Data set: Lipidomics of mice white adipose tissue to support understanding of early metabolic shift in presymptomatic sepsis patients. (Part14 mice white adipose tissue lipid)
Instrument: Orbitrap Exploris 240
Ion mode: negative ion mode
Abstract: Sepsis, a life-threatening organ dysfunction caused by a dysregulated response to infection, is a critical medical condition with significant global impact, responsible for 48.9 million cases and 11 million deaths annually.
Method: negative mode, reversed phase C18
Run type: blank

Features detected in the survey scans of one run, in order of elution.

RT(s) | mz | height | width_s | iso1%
553 | 423.843 | 2.3e4 | 13 | -
554 | 395.908 | 3.4e4 | 57 | -
554 | 634.761 | 3.1e4 | 21 | -
554 | 272.959 | 2.7e4 | 11 | -
554 | 500.141 | 2.5e4 | 5 | -
554 | 671.797 | 3.1e4 | 15 | -
554 | 565.281 | 3.1e4 | 11 | -
554 | 454.134 | 2.9e4 | 25 | -
554 | 492.831 | 2.6e4 | 35 | -
554 | 238.932 | 2.6e4 | 15 | -
554 | 280.905 | 2.6e4 | 19 | -
554 | 205.832 | 2.3e4 | 6 | -
554 | 280.825 | 2.3e4 | 4 | -
555 | 313.054 | 3.6e4 | 11 | -
555 | 450.844 | 2.6e4 | 32 | -
556 | 628.806 | 4.0e4 | 4 | -
556 | 635.759 | 3.1e4 | 21 | -
556 | 206.840 | 2.5e4 | 5 | -
557 | 320.876 | 2.3e4 | 15 | -
558 | 289.938 | 4.6e4 | 17 | -
559 | 316.887 | 4.6e4 | 183 | -
559 | 951.234 | 3.7e4 | 21 | -
559 | 693.790 | 3.2e4 | 37 | -
560 | 278.908 | 4.4e4 | 32 | -
560 | 250.980 | 3.2e4 | 9 | -
560 | 764.719 | 2.9e4 | 3 | -
560 | 517.833 | 2.5e4 | 7 | -
560 | 716.778 | 2.3e4 | 9 | -
561 | 230.766 | 4.8e4 | 17 | -
561 | 257.768 | 2.4e4 | 19 | -
562 | 253.773 | 2.8e4 | 18 | -
562 | 500.140 | 2.6e4 | 6 | -
562 | 318.852 | 2.4e4 | 9 | -
562 | 569.846 | 2.9e4 | 16 | -
562 | 254.924 | 2.8e4 | 11 | -
563 | 437.814 | 2.6e4 | 23 | -
563 | 206.979 | 2.5e4 | 8 | -
564 | 236.759 | 3.1e4 | 16 | -
564 | 748.744 | 2.5e4 | 8 | -
564 | 258.916 | 2.5e4 | 12 | -
564 | 255.770 | 4.2e4 | 21 | -
564 | 225.025 | 2.9e4 | 60 | -
566 | 229.881 | 2.5e4 | 14 | -
566 | 204.957 | 2.5e4 | 27 | -
566 | 577.085 | 2.8e4 | 14 | -
566 | 411.881 | 2.5e4 | 9 | -
566 | 393.172 | 2.4e4 | 19 | -
566 | 544.839 | 2.4e4 | 9 | -
566 | 479.799 | 2.3e4 | 7 | -
567 | 212.911 | 4.9e4 | 8 | -
568 | 563.832 | 2.8e4 | 16 | -
568 | 441.892 | 2.6e4 | 23 | -
568 | 298.156 | 2.4e4 | 13 | -
569 | 304.939 | 3.0e4 | 18 | -
569 | 366.906 | 2.7e4 | 9 | -
569 | 530.866 | 2.6e4 | 9 | -
569 | 771.736 | 2.5e4 | 8 | -
570 | 314.736 | 2.3e4 | 5 | -
570 | 390.873 | 2.7e4 | 18 | -
571 | 696.794 | 2.6e4 | 5 | -
571 | 706.756 | 2.4e4 | 5 | -
572 | 491.830 | 2.9e4 | 10 | -
572 | 233.930 | 2.5e4 | 31 | -
572 | 589.833 | 2.5e4 | 13 | -
572 | 619.223 | 2.5e4 | 15 | -
573 | 972.106 | 3.1e4 | 8 | -
573 | 227.492 | 2.7e4 | 55 | -
573 | 229.881 | 2.4e4 | 7 | -
574 | 631.817 | 3.4e4 | 11 | -
574 | 525.866 | 3.3e4 | 9 | -
574 | 280.825 | 2.8e4 | 38 | -
574 | 331.979 | 2.8e4 | 24 | -
574 | 223.848 | 2.5e4 | 11 | -
574 | 517.833 | 2.3e4 | 8 | -
574 | 722.795 | 4.1e4 | 20 | -
574 | 755.761 | 2.9e4 | 5 | -
574 | 460.875 | 2.4e4 | 9 | -
574 | 259.897 | 2.3e4 | 23 | -
575 | 506.133 | 2.8e4 | 24 | -
576 | 596.010 | 3.5e4 | 67 | -
576 | 569.846 | 2.4e4 | 17 | -
576 | 247.840 | 3.1e4 | 33 | -
576 | 306.859 | 2.3e4 | 29 | -
577 | 518.832 | 4.5e4 | 9 | -
577 | 634.761 | 3.7e4 | 5 | -
577 | 448.099 | 2.6e4 | 24 | -
577 | 748.742 | 2.6e4 | 13 | -
578 | 544.183 | 2.5e4 | 11 | -
578 | 436.816 | 3.0e4 | 12 | -
579 | 589.833 | 2.9e4 | 5 | -
579 | 253.773 | 2.8e4 | 87 | -
579 | 521.845 | 2.5e4 | 15 | -
579 | 227.925 | 2.4e4 | 5 | -
579 | 745.138 | 2.3e4 | 15 | -
580 | 303.913 | 2.6e4 | 4 | -
580 | 595.122 | 3.2e4 | 40 | -
580 | 651.104 | 2.6e4 | 8 | -
582 | 525.866 | 3.0e4 | 13 | -
582 | 712.772 | 2.5e4 | 27 | -
584 | 564.829 | 2.9e4 | 48 | -
584 | 565.281 | 2.4e4 | 21 | -
584 | 513.959 | 2.7e4 | 14 | -
584 | 308.935 | 2.5e4 | 20 | -
584 | 462.879 | 2.4e4 | 12 | -
584 | 689.776 | 2.3e4 | 5 | -
585 | 331.979 | 2.6e4 | 15 | -
585 | 671.796 | 2.4e4 | 9 | -
586 | 343.894 | 2.4e4 | 17 | -
586 | 566.835 | 3.6e4 | 11 | -
586 | 281.854 | 2.9e4 | 29 | -
586 | 458.861 | 2.3e4 | 22 | -
587 | 712.838 | 2.4e4 | 16 | -
588 | 361.889 | 2.8e4 | 36 | -
588 | 560.886 | 2.4e4 | 7 | -
588 | 447.972 | 2.9e4 | 11 | -
588 | 660.000 | 2.5e4 | 16 | -
590 | 309.174 | 2.9e4 | 63 | -
590 | 952.234 | 2.7e4 | 17 | -
590 | 204.957 | 2.4e4 | 3 | -
591 | 381.858 | 3.1e4 | 25 | -
591 | 661.997 | 2.5e4 | 33 | -
591 | 233.155 | 2.3e4 | 15 | -
591 | 411.881 | 3.0e4 | 15 | -
592 | 454.135 | 2.7e4 | 10 | -
592 | 712.774 | 2.6e4 | 24 | -
593 | 204.980 | 2.3e4 | 18 | -
593 | 576.175 | 2.7e4 | 21 | -
593 | 716.777 | 2.4e4 | 13 | -
594 | 208.936 | 2.8e4 | 29 | -
594 | 247.840 | 2.6e4 | 24 | -
595 | 293.884 | 2.8e4 | 54 | -
595 | 248.849 | 2.6e4 | 8 | -
595 | 204.957 | 2.5e4 | 35 | -
595 | 780.759 | 2.4e4 | 5 | -
595 | 254.917 | 2.4e4 | 46 | -
595 | 227.493 | 2.3e4 | 20 | -
595 | 587.978 | 3.5e4 | 57 | -
595 | 634.761 | 3.1e4 | 5 | -
595 | 304.870 | 2.7e4 | 5 | -
596 | 634.822 | 2.8e4 | 23 | -
596 | 951.234 | 2.5e4 | 17 | -
596 | 354.913 | 2.4e4 | 26 | -
597 | 635.759 | 3.0e4 | 9 | -
597 | 266.968 | 2.4e4 | 4 | -
597 | 696.793 | 2.4e4 | 7 | -
598 | 514.832 | 2.6e4 | 18 | -
598 | 589.833 | 2.5e4 | 4 | -
599 | 437.848 | 2.5e4 | 18 | -
599 | 241.056 | 3.4e4 | 20 | -
599 | 306.919 | 2.9e4 | 109 | -
599 | 262.893 | 2.6e4 | 9 | -
599 | 432.857 | 2.5e4 | 6 | -
599 | 816.728 | 2.4e4 | 5 | -
600 | 569.846 | 3.2e4 | 37 | -
600 | 448.100 | 2.5e4 | 7 | -
600 | 385.893 | 2.4e4 | 9 | -
600 | 565.281 | 2.3e4 | 4 | -
601 | 331.979 | 2.7e4 | 17 | -
602 | 560.886 | 2.7e4 | 4 | -
602 | 745.139 | 2.6e4 | 6 | -
603 | 784.766 | 2.8e4 | 10 | -
603 | 748.744 | 2.8e4 | 16 | -
603 | 702.748 | 2.7e4 | 9 | 63
603 | 617.226 | 2.5e4 | 32 | -
603 | 573.789 | 3.4e4 | 74 | -
603 | 213.870 | 3.3e4 | 19 | -
603 | 233.930 | 2.4e4 | 51 | -
604 | 206.979 | 2.5e4 | 18 | -
604 | 411.881 | 2.4e4 | 8 | -
605 | 804.197 | 4.4e4 | 18 | -
605 | 342.825 | 3.5e4 | 29 | -
605 | 513.169 | 3.2e4 | 16 | -
605 | 986.049 | 2.9e4 | 14 | -
605 | 262.857 | 2.8e4 | 63 | -
605 | 367.906 | 2.8e4 | 7 | -
605 | 988.049 | 2.3e4 | 8 | -
605 | 405.864 | 2.3e4 | 24 | -
605 | 203.060 | 2.3e4 | 22 | -
605 | 462.116 | 3.0e4 | 33 | -
605 | 595.121 | 2.4e4 | 32 | -
605 | 258.916 | 2.3e4 | 7 | -
606 | 621.788 | 2.4e4 | 36 | -
607 | 390.873 | 3.0e4 | 40 | -
607 | 693.791 | 3.0e4 | 14 | -
607 | 712.838 | 2.5e4 | 24 | -
607 | 500.141 | 2.4e4 | 18 | -
607 | 506.133 | 3.1e4 | 46 | -
607 | 251.787 | 2.3e4 | 24 | -
607 | 221.850 | 2.3e4 | 30 | -
609 | 491.359 | 3.1e4 | 26 | -
609 | 443.831 | 2.8e4 | 34 | -
609 | 227.491 | 2.3e4 | 12 | -
610 | 314.736 | 2.4e4 | 22 | -
610 | 447.924 | 2.3e4 | 5 | -
611 | 563.832 | 2.8e4 | 41 | -
611 | 275.879 | 3.0e4 | 6 | -
611 | 257.768 | 3.0e4 | 15 | -
611 | 308.936 | 2.9e4 | 30 | -
611 | 225.025 | 2.6e4 | 46 | -
612 | 951.235 | 2.4e4 | 6 | -
613 | 521.991 | 3.6e4 | 34 | -
613 | 280.905 | 2.8e4 | 10 | -
613 | 328.881 | 2.3e4 | 107 | -
613 | 603.809 | 3.2e4 | 17 | -
613 | 755.761 | 2.6e4 | 22 | -
613 | 641.777 | 2.4e4 | 15 | -
615 | 247.983 | 2.9e4 | 32 | -
615 | 251.787 | 2.3e4 | 43 | -
615 | 566.774 | 2.5e4 | 27 | -
615 | 227.931 | 2.4e4 | 33 | -
616 | 523.988 | 2.3e4 | 7 | -
617 | 745.137 | 2.8e4 | 12 | -
617 | 458.129 | 2.6e4 | 14 | -
617 | 564.829 | 2.5e4 | 11 | -
618 | 203.844 | 5.2e4 | 5 | -
618 | 206.979 | 2.4e4 | 3 | -
618 | 589.833 | 2.4e4 | 11 | -
618 | 479.799 | 2.4e4 | 8 | -
619 | 384.875 | 3.0e4 | 46 | -
619 | 258.916 | 2.7e4 | 53 | -
619 | 525.866 | 2.6e4 | 16 | -
619 | 243.947 | 2.4e4 | 95 | -
620 | 458.861 | 3.2e4 | 19 | -
621 | 686.773 | 3.5e4 | 69 | -
621 | 236.759 | 2.6e4 | 47 | -
621 | 208.936 | 2.5e4 | 36 | -
622 | 366.905 | 2.5e4 | 13 | -
622 | 212.929 | 2.3e4 | 26 | -
622 | 565.281 | 2.7e4 | 4 | -
623 | 693.791 | 3.2e4 | 15 | -
623 | 466.160 | 2.5e4 | 4 | -
624 | 659.999 | 2.7e4 | 39 | -
624 | 953.233 | 2.4e4 | 5 | -
625 | 362.941 | 3.2e4 | 34 | -
625 | 716.778 | 2.7e4 | 13 | -
626 | 660.825 | 2.8e4 | 85 | -
627 | 817.729 | 2.8e4 | 5 | -
628 | 242.852 | 4.1e4 | 7 | -
628 | 1119.137 | 2.7e4 | 11 | -
628 | 805.195 | 2.7e4 | 16 | -
628 | 432.857 | 2.4e4 | 7 | -
628 | 731.176 | 3.6e4 | 9 | -
628 | 879.215 | 3.3e4 | 17 | -
628 | 661.995 | 3.1e4 | 14 | -
629 | 223.848 | 2.6e4 | 52 | -
629 | 564.829 | 2.5e4 | 18 | -
629 | 281.854 | 2.4e4 | 24 | -
630 | 315.075 | 3.1e4 | 88 | -
630 | 281.950 | 2.7e4 | 37 | -
630 | 1025.253 | 4.9e4 | 13 | 101
630 | 514.834 | 2.6e4 | 5 | -
631 | 1144.085 | 3.0e4 | 11 | -
631 | 1142.087 | 2.9e4 | 7 | -
631 | 836.778 | 2.8e4 | 21 | -
631 | 448.100 | 2.6e4 | 9 | -
631 | 745.138 | 2.3e4 | 18 | -
632 | 1098.216 | 5.3e4 | 13 | -
632 | 319.889 | 3.6e4 | 28 | -
632 | 295.043 | 3.2e4 | 28 | -
632 | 1126.169 | 2.3e4 | 5 | -
632 | 634.822 | 2.3e4 | 18 | -
632 | 951.234 | 3.1e4 | 60 | -
632 | 544.185 | 2.6e4 | 17 | -
632 | 393.172 | 2.4e4 | 10 | -
633 | 1028.252 | 3.4e4 | 14 | -
633 | 491.829 | 2.9e4 | 56 | -
633 | 492.831 | 2.8e4 | 30 | -
633 | 417.077 | 2.8e4 | 3 | -
634 | 585.981 | 3.9e4 | 51 | -
634 | 1099.214 | 3.5e4 | 11 | -
634 | 390.873 | 2.9e4 | 31 | -
634 | 693.790 | 2.5e4 | 7 | -
636 | 241.758 | 2.5e4 | 8 | -
637 | 585.820 | 2.9e4 | 13 | -
638 | 437.814 | 2.4e4 | 5 | -
638 | 774.747 | 2.3e4 | 5 | -
639 | 635.760 | 3.0e4 | 12 | -
639 | 223.848 | 2.8e4 | 67 | -
639 | 247.983 | 2.3e4 | 9 | -
640 | 466.160 | 2.5e4 | 13 | -
640 | 513.169 | 3.5e4 | 81 | -
641 | 491.360 | 2.3e4 | 24 | -
642 | 361.889 | 3.2e4 | 30 | -
642 | 712.838 | 2.6e4 | 22 | -
642 | 367.907 | 2.6e4 | 33 | -
642 | 530.868 | 2.5e4 | 3 | -
643 | 656.159 | 2.3e4 | 5 | -
643 | 275.879 | 2.3e4 | 30 | -
644 | 603.809 | 3.0e4 | 44 | -
644 | 515.115 | 2.4e4 | 3 | -
644 | 445.109 | 2.4e4 | 11 | -
644 | 525.866 | 2.3e4 | 27 | -
644 | 551.800 | 4.0e4 | 14 | -
644 | 384.875 | 2.7e4 | 44 | -
644 | 595.121 | 2.6e4 | 14 | -
645 | 500.141 | 2.7e4 | 13 | -
645 | 641.777 | 2.4e4 | 9 | -
647 | 247.840 | 2.9e4 | 57 | -
647 | 272.959 | 2.7e4 | 120 | -
647 | 306.859 | 2.5e4 | 14 | -
649 | 213.870 | 3.5e4 | 18 | -
649 | 702.749 | 2.7e4 | 10 | -
649 | 508.816 | 2.4e4 | 12 | -
650 | 379.935 | 4.6e4 | 7 | -
650 | 748.743 | 3.0e4 | 36 | -
650 | 305.900 | 2.8e4 | 54 | -
650 | 1108.108 | 2.4e4 | 4 | -
650 | 379.156 | 2.3e4 | 14 | -
650 | 784.766 | 2.3e4 | 5 | -
651 | 879.214 | 2.5e4 | 7 | -
651 | 331.979 | 2.8e4 | 50 | -
652 | 805.196 | 2.6e4 | 28 | -
653 | 878.216 | 3.5e4 | 31 | -
653 | 309.174 | 3.1e4 | 4 | -
653 | 566.774 | 2.7e4 | 28 | -
654 | 755.761 | 3.1e4 | 92 | -
654 | 455.863 | 2.4e4 | 7 | -
656 | 466.161 | 3.0e4 | 17 | -
656 | 462.116 | 2.6e4 | 25 | -
657 | 393.171 | 2.6e4 | 18 | -
657 | 637.767 | 2.4e4 | 11 | -
657 | 660.000 | 2.4e4 | 20 | -
657 | 556.816 | 2.6e4 | 5 | -
657 | 367.906 | 2.5e4 | 15 | -
658 | 722.795 | 3.6e4 | 18 | -
659 | 508.816 | 2.7e4 | 5 | -
659 | 203.060 | 2.7e4 | 12 | -
659 | 342.007 | 2.7e4 | 9 | -
659 | 221.851 | 2.5e4 | 5 | -
659 | 696.794 | 2.4e4 | 5 | -
659 | 447.923 | 2.4e4 | 5 | -
660 | 250.981 | 3.9e4 | 10 | -
660 | 680.756 | 3.0e4 | 15 | -
661 | 371.840 | 2.8e4 | 6 | -
661 | 745.136 | 2.5e4 | 7 | -
661 | 458.861 | 2.4e4 | 27 | -
662 | 208.936 | 2.8e4 | 16 | -
663 | 879.215 | 3.7e4 | 28 | -
663 | 712.775 | 3.2e4 | 13 | -
664 | 314.736 | 2.5e4 | 3 | -
665 | 521.846 | 2.7e4 | 30 | -
665 | 693.791 | 2.9e4 | 16 | -
665 | 589.833 | 2.5e4 | 41 | -
666 | 227.925 | 2.7e4 | 10 | -
667 | 305.900 | 2.9e4 | 52 | -
667 | 582.880 | 2.5e4 | 9 | -
667 | 267.848 | 3.4e4 | 18 | -
667 | 530.866 | 2.7e4 | 22 | -
668 | 387.097 | 3.0e4 | 39 | -
668 | 355.855 | 2.5e4 | 9 | -
669 | 206.840 | 2.8e4 | 9 | -
669 | 293.885 | 2.4e4 | 10 | -
669 | 745.138 | 2.3e4 | 6 | -
670 | 644.789 | 3.4e4 | 13 | -
670 | 213.870 | 2.5e4 | 6 | -
670 | 329.085 | 2.5e4 | 5 | -
671 | 491.359 | 3.4e4 | 28 | -
671 | 299.919 | 2.6e4 | 42 | -
671 | 564.829 | 2.6e4 | 27 | -
671 | 227.931 | 2.5e4 | 25 | -
671 | 227.925 | 2.3e4 | 4 | -
672 | 635.760 | 2.8e4 | 26 | -
672 | 712.838 | 2.7e4 | 28 | -
673 | 634.822 | 2.4e4 | 3 | -
674 | 379.156 | 2.5e4 | 16 | -
674 | 262.893 | 2.3e4 | 20 | -
675 | 774.747 | 3.1e4 | 7 | -
675 | 308.935 | 2.5e4 | 5 | -
675 | 836.779 | 2.8e4 | 28 | -
675 | 231.878 | 2.4e4 | 16 | -
676 | 258.916 | 2.5e4 | 21 | -
677 | 587.978 | 3.4e4 | 20 | -
677 | 686.773 | 3.4e4 | 19 | -
677 | 280.825 | 2.4e4 | 18 | -
677 | 277.821 | 3.7e4 | 17 | -
677 | 588.819 | 3.2e4 | 7 | -
677 | 411.881 | 3.2e4 | 46 | -
677 | 367.906 | 2.6e4 | 3 | -
679 | 774.808 | 4.0e4 | 28 | -
679 | 491.830 | 3.7e4 | 17 | -
679 | 206.979 | 2.8e4 | 7 | -
679 | 458.861 | 2.6e4 | 6 | -
679 | 462.116 | 2.4e4 | 22 | -
681 | 631.818 | 2.9e4 | 15 | -
681 | 225.025 | 2.7e4 | 22 | -
681 | 238.871 | 2.6e4 | 3 | -
681 | 745.139 | 2.4e4 | 11 | -
681 | 748.744 | 2.9e4 | 24 | -
682 | 514.834 | 3.2e4 | 9 | -
682 | 233.155 | 3.0e4 | 3 | -
682 | 259.897 | 2.5e4 | 4 | -
682 | 508.817 | 3.1e4 | 4 | -
683 | 582.880 | 2.5e4 | 5 | -
684 | 234.912 | 2.9e4 | 33 | -
684 | 381.858 | 3.1e4 | 103 | -
684 | 520.832 | 2.4e4 | 3 | -
686 | 566.774 | 2.6e4 | 20 | -
686 | 238.858 | 2.5e4 | 40 | -
686 | 361.970 | 2.3e4 | 8 | -
686 | 556.814 | 3.7e4 | 7 | -
